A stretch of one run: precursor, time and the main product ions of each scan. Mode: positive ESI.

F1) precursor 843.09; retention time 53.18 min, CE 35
388.221 404
421.101 928
493.368 456
578.410 242
645.084 230
663.719 369
675.574 473
680.721 327
717.585 339
734.385 423
788.611 232
797.399 497
806.900 694
813.497 633
814.288 320
815.326 312
818.485 999
824.388 802

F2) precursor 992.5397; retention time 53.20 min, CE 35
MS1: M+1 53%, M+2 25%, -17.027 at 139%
429.454 133
556.426 124
710.528 44
892.553 239
919.443 169
955.747 999
957.693 118

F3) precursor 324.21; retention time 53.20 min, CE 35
212.087 38
268.126 999

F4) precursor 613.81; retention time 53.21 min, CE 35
331.376 226
343.382 155
366.997 367
402.887 138
420.750 231
436.206 999
450.513 525
452.205 633
467.826 418
493.592 223
507.563 373
509.125 226
523.255 287
584.648 253
595.283 841
596.144 448
596.799 233
598.143 383

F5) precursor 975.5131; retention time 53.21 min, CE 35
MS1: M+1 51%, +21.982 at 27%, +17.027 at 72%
712.900 387
767.663 199
799.843 198
830.369 140
847.409 117
898.210 327
929.738 394
958.450 999

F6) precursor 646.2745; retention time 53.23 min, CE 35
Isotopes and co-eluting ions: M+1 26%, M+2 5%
452.349 276
466.386 190
470.385 63
484.337 999

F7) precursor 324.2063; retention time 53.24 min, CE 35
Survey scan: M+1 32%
212.008 24
268.197 999
306.186 29

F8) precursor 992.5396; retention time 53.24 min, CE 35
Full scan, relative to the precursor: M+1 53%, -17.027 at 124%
451.379 167
497.294 95
670.712 445
745.342 999
813.124 976
873.420 161
931.747 532
933.542 299
975.576 310

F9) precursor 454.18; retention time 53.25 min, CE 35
374.238 25
392.217 58
418.278 52
436.234 999

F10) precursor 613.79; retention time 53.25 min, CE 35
316.946 186
330.148 126
357.345 260
395.273 120
403.980 83
405.766 130
411.004 131
442.210 151
450.303 138
451.370 169
452.237 301
468.269 119
493.366 124
534.696 198
559.913 89
567.503 249
595.259 759
596.460 999

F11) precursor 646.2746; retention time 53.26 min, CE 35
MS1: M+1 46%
452.379 128
466.347 156
470.306 26
484.305 999
628.118 20

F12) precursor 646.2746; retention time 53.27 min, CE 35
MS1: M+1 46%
452.415 100
453.385 213
466.342 64
467.345 150
470.397 42
471.328 71
484.283 485
485.337 999
553.339 20
629.171 54

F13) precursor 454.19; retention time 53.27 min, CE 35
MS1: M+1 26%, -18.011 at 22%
330.403 21
374.086 31
392.348 37
418.316 34
436.225 999

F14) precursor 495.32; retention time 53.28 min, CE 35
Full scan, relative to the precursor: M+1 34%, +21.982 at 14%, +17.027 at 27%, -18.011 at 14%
279.285 91
297.194 126
315.194 170
333.148 999
357.947 93
400.171 63
405.210 175
406.102 92
414.235 74
435.151 159
437.429 81
441.819 112
453.852 50
459.056 69
475.326 46
477.245 416
478.351 62
485.873 185

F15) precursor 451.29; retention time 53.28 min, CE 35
187.816 56
271.003 128
289.027 364
352.794 104
360.688 182
364.436 88
369.312 63
385.262 101
389.096 90
390.864 197
392.064 67
409.946 173
415.246 165
423.386 66
424.417 66
433.092 999
434.260 203
442.667 384

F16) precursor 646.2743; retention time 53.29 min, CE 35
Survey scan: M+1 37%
452.331 142
466.388 164
470.464 35
484.369 999

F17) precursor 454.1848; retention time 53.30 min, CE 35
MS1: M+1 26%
392.232 35
418.149 34
436.226 999

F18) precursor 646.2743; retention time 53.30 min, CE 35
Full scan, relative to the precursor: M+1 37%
452.350 110
453.407 179
466.405 99
467.409 199
471.437 53
484.318 567
485.306 999
629.272 37

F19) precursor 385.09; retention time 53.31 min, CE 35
223.123 27
230.190 32
240.018 27
277.029 582
291.813 33
293.116 55
295.125 979
311.293 34
319.038 21
325.103 772
326.095 90
330.814 54
336.910 183
338.978 49
343.055 54
349.042 345
367.222 999
368.096 74

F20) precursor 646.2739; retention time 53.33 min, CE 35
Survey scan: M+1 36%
243.794 22
364.675 160
453.227 263
466.508 33
467.408 190
471.225 47
484.349 321
485.382 999
489.357 30
587.714 24
611.137 97
632.269 58

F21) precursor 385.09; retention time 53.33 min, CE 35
223.234 24
230.202 34
259.042 70
263.250 25
265.084 25
268.949 33
276.932 243
294.935 497
306.975 91
319.106 30
325.055 439
336.885 41
339.055 29
349.101 328
366.980 999
368.322 33
375.841 22

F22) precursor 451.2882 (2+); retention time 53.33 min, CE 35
270.956 108
288.975 146
312.947 84
331.286 126
335.420 80
351.191 134
360.546 145
361.383 167
391.163 180
394.164 77
406.335 84
407.093 89
415.616 349
416.425 86
419.192 127
423.208 124
433.134 999
434.312 380

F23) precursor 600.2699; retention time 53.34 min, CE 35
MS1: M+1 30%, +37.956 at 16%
274.953 37
291.280 65
324.308 20
335.119 30
365.199 25
420.459 78
436.337 882
438.346 746
454.342 999
520.115 28
522.111 30
541.287 37
582.397 88

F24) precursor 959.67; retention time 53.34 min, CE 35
348.260 830
596.562 999
829.039 196
887.636 180
922.928 447

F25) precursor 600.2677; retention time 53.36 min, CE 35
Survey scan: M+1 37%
275.294 39
343.270 30
366.881 27
390.295 30
396.429 22
420.433 160
422.417 23
436.407 999
438.375 739
454.298 829
485.350 26
508.828 33
518.706 21
520.293 25
538.841 40
582.387 96
583.725 39

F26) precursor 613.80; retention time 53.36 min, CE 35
373.414 286
395.263 187
434.188 253
450.489 250
467.570 219
468.417 349
469.239 205
523.137 363
547.532 226
553.368 462
565.561 248
567.253 298
576.939 232
578.467 193
583.299 272
595.202 999
596.234 575
600.085 240

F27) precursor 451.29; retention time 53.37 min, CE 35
255.080 72
289.206 116
314.220 67
316.799 70
352.895 55
360.797 92
363.095 63
370.313 78
374.270 55
384.156 150
404.975 61
405.918 61
407.907 70
415.274 240
421.241 66
433.094 999
434.239 155
443.983 94

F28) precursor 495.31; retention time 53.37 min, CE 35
279.110 112
319.311 132
333.268 999
347.103 99
350.784 158
351.397 161
387.015 248
391.281 70
403.289 169
433.466 170
435.534 116
441.652 75
454.077 57
459.337 467
466.918 59
477.129 786
478.197 243
486.413 292

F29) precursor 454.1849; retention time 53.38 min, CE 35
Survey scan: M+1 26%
392.260 55
395.385 28
401.122 22
418.112 24
419.179 39
436.251 918
437.243 999

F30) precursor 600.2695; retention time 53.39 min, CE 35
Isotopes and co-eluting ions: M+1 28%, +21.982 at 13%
291.299 53
420.316 155
436.332 999
437.370 30
438.281 966
454.315 892
461.133 27
464.330 37
531.094 27
536.168 35
582.176 68
583.647 23

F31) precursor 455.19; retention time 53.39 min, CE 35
392.333 38
436.244 999
437.274 398

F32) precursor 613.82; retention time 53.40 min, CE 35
199.957 107
357.208 160
408.447 117
414.670 119
415.332 113
434.105 180
452.233 222
468.218 490
469.399 309
476.327 173
479.079 125
508.534 165
554.411 315
568.280 150
570.758 129
577.180 267
595.342 999
596.243 427

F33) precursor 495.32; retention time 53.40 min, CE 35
197.241 38
261.283 34
279.181 30
307.374 59
315.023 36
333.214 999
349.782 34
402.222 25
405.051 56
409.375 29
435.120 32
449.119 118
449.809 81
452.211 32
459.111 72
464.989 43
477.152 267
486.349 69

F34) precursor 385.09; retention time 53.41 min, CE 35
158.197 24
222.981 53
246.996 33
258.915 78
264.964 32
269.023 51
276.987 366
294.889 794
297.227 30
306.965 35
324.953 437
331.036 57
337.055 65
349.157 269
355.060 40
366.449 261
367.128 999
368.222 32

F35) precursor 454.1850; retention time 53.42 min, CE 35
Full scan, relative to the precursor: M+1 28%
348.303 27
391.270 33
392.282 41
393.310 64
395.328 29
417.971 27
418.949 37
436.246 999
437.329 948
438.245 24
441.336 32

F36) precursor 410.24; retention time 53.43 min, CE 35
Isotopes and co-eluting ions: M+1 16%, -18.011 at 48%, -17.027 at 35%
294.169 28
319.914 235
323.309 30
343.062 22
348.353 56
351.421 27
364.119 51
365.912 36
366.990 37
374.310 37
375.184 41
391.248 45
392.272 999
393.385 65

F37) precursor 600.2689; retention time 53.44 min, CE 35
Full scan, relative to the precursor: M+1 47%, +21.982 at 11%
242.064 41
291.212 64
314.899 101
343.395 50
420.241 179
421.373 104
436.322 999
437.465 584
438.331 798
439.399 595
441.442 49
454.487 489
455.365 487
520.170 45
541.342 156
565.424 97
582.497 68
583.266 59

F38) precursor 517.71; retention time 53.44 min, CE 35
233.991 82
238.205 63
243.154 63
293.274 67
353.167 89
377.154 77
396.449 135
397.436 110
425.407 75
427.338 568
433.355 97
457.237 477
458.462 139
474.481 83
481.477 149
497.433 127
499.314 810
500.293 999

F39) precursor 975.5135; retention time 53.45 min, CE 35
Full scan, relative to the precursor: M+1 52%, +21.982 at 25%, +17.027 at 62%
256.028 244
417.358 126
683.301 92
797.108 59
879.899 25
901.232 97
930.918 163
939.276 99
942.158 999
947.313 373

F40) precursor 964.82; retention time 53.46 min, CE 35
340.739 205
701.380 362
707.964 125
756.812 264
821.776 986
868.064 594
913.320 613
920.043 850
933.310 148
937.130 202
946.208 999

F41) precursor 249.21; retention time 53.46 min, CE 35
100.898 46
116.873 85
132.891 22
170.979 30
172.923 999
175.009 100
193.109 31
203.186 78
207.217 38
213.189 53
221.267 33
231.046 330
240.774 31

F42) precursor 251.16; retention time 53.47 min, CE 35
116.944 59
119.082 28
121.024 32
144.915 28
149.080 63
174.978 107
177.120 141
187.086 28
189.047 26
191.139 77
195.091 34
205.113 260
207.117 41
209.039 41
215.144 99
221.076 143
223.245 36
233.073 999

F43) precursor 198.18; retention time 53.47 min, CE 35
68.946 198
80.965 210
82.887 604
85.998 119
92.932 200
94.983 241
96.914 494
99.989 276
107.018 215
111.051 297
114.073 224
121.086 413
126.003 113
128.141 242
165.919 97
168.058 152
180.096 999
181.041 148

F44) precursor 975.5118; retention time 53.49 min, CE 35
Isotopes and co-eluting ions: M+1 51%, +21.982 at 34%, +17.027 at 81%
265.798 507
650.798 423
915.427 999
957.626 612

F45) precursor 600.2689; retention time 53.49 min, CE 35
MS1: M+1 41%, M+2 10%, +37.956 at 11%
291.249 20
400.406 27
406.127 54
421.446 110
436.286 339
437.288 574
438.324 999
439.442 557
454.274 367
455.448 297
480.375 22
495.436 20
511.459 26
523.595 26
555.330 20
565.341 48
583.256 108

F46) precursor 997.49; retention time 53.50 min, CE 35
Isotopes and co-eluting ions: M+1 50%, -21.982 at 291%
347.320 46
365.299 134
463.757 53
509.308 999
510.004 39
510.679 30
733.333 28
835.312 61
836.412 21
979.333 37
980.676 33

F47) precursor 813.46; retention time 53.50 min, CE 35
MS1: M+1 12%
346.975 117
447.356 104
621.617 138
636.463 269
652.076 145
657.282 345
671.836 354
673.429 215
678.881 264
689.630 138
722.639 312
725.294 186
729.391 139
752.085 207
777.436 192
780.406 125
786.402 118
795.467 999

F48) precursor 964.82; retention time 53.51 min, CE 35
662.104 886
694.024 487
704.024 607
730.404 999
767.059 298
784.359 402
856.031 554
858.812 173
883.363 217
914.326 202
918.513 319
946.034 619
946.705 408
947.620 836

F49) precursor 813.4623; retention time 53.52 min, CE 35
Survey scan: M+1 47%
320.860 287
361.255 330
467.233 276
471.181 322
585.646 305
587.483 201
608.965 250
639.144 219
650.500 287
657.553 394
680.170 793
682.101 210
723.182 156
766.470 131
777.229 211
785.793 999
795.469 641
804.879 148

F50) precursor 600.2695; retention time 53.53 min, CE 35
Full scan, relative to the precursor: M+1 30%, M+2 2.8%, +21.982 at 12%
218.007 96
292.323 46
400.288 37
413.701 33
420.254 179
421.194 52
436.360 772
439.472 999
454.322 719
455.320 365
565.524 43
583.516 36

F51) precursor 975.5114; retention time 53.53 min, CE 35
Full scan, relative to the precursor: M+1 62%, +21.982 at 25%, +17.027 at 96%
424.153 408
501.105 164
652.701 999
703.344 380
721.229 278
755.666 264
958.453 604
959.207 640

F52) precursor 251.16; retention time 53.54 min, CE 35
121.114 22
122.960 33
137.145 27
148.982 36
151.187 31
152.910 61
173.167 73
174.900 119
177.079 297
191.094 40
194.983 40
205.135 167
209.947 22
215.098 133
220.992 185
222.769 55
233.042 999
242.105 34

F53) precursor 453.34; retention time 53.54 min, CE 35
273.213 53
333.198 49
363.137 71
372.953 32
374.330 41
389.027 30
389.811 63
391.271 39
392.288 118
395.314 49
407.455 185
409.413 35
417.376 33
418.240 54
425.503 66
435.305 604
436.239 999
444.533 36

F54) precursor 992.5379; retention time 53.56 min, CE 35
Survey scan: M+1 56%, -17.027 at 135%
288.771 895
650.545 999

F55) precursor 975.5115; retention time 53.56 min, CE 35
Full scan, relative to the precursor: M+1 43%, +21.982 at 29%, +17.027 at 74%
376.297 161
561.078 368
581.090 230
745.814 758
760.160 198
796.516 193
827.227 504
952.045 999
958.794 512
967.707 370

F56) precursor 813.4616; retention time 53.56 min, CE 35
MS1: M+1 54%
483.409 513
615.224 176
634.106 420
651.019 920
747.355 999
795.467 727

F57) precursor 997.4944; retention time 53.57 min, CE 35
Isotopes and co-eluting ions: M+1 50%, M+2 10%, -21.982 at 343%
421.474 29
473.165 32
509.276 999
835.143 21
930.171 23
967.605 111

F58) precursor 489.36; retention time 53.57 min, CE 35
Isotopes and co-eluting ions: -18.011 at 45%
283.141 92
295.107 85
297.326 104
327.132 115
345.099 105
376.416 71
400.899 68
406.784 94
428.316 79
429.358 101
435.348 208
443.771 111
445.245 117
447.532 89
452.546 169
453.260 999
471.328 813
472.005 100

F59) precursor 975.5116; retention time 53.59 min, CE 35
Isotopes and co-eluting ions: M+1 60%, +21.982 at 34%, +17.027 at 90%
749.605 999
782.536 323
840.262 265
856.272 86
865.546 348
912.212 94
930.107 540
948.652 453
958.486 504

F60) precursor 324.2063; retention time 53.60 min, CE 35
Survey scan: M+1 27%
212.129 29
268.236 999
306.250 35

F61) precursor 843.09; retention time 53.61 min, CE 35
397.211 223
414.941 101
418.026 100
500.395 105
552.148 79
662.563 91
681.365 124
685.450 126
687.678 85
700.180 97
792.339 117
805.360 110
807.760 268
821.951 113
823.574 211
824.751 999
825.453 206
826.427 82

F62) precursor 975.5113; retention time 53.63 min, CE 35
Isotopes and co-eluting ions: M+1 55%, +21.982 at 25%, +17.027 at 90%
550.044 106
777.909 999
796.098 285
814.673 96
815.816 63
924.671 76
958.468 70

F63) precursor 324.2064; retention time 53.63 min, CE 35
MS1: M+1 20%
212.136 26
268.156 999
306.154 27

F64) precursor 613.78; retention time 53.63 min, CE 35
293.120 340
300.142 214
355.208 358
417.152 500
436.793 376
454.160 292
468.380 335
488.722 273
497.843 821
515.448 346
517.206 369
519.003 304
553.310 262
567.628 635
577.464 428
594.859 532
595.643 999
596.426 456

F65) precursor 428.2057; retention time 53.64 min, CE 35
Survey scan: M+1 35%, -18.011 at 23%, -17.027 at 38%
348.169 22
391.750 29
393.237 130
398.990 30
409.396 49
410.506 337
411.177 999

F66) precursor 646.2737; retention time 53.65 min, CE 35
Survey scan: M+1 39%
452.392 32
466.315 234
484.382 999
628.169 21

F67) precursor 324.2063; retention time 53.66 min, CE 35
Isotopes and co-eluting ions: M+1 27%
212.059 29
268.153 999
306.231 28

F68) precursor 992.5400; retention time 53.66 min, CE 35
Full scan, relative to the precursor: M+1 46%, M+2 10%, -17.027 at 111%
412.127 163
615.554 178
634.227 341
655.239 284
697.985 156
769.476 231
800.115 200
813.733 204
842.579 875
862.143 352
863.665 489
865.246 394
877.748 367
928.955 780
963.677 907
975.529 999
976.244 175

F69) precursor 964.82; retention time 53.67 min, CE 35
373.868 999
920.501 183
921.324 393
928.308 362
932.809 631
937.406 198
946.139 799

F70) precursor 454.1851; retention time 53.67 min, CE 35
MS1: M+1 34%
300.023 24
374.271 27
389.812 39
392.269 70
400.743 21
407.349 50
408.329 23
418.301 41
435.471 161
436.211 999
437.277 36

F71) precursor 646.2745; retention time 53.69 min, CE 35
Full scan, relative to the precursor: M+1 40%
452.324 54
466.301 189
484.306 999

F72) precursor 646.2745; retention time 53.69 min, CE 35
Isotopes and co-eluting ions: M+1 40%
452.748 29
453.436 62
466.268 126
467.422 256
470.368 20
471.385 22
484.332 578
485.315 999
565.779 30
592.708 21
629.377 46

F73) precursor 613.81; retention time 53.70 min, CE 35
291.057 221
423.663 59
434.251 802
441.257 100
452.530 232
454.482 301
467.109 495
483.818 353
509.168 182
533.452 329
568.978 999
577.154 371
581.401 396
584.122 100
595.324 391
596.416 492
597.360 255
607.985 323

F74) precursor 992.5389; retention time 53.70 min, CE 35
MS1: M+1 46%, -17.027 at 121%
436.173 485
534.412 713
564.989 399
654.545 572
668.041 308
676.008 221
725.129 869
798.500 224
825.420 527
831.203 482
975.857 999
981.977 325
989.016 303

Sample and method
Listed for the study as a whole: food metagenome, blank sample
Mass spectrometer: LTQ-FT (Thermo Fisher Scientific)
Sample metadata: organism: food metagenome; food: Honey
Project: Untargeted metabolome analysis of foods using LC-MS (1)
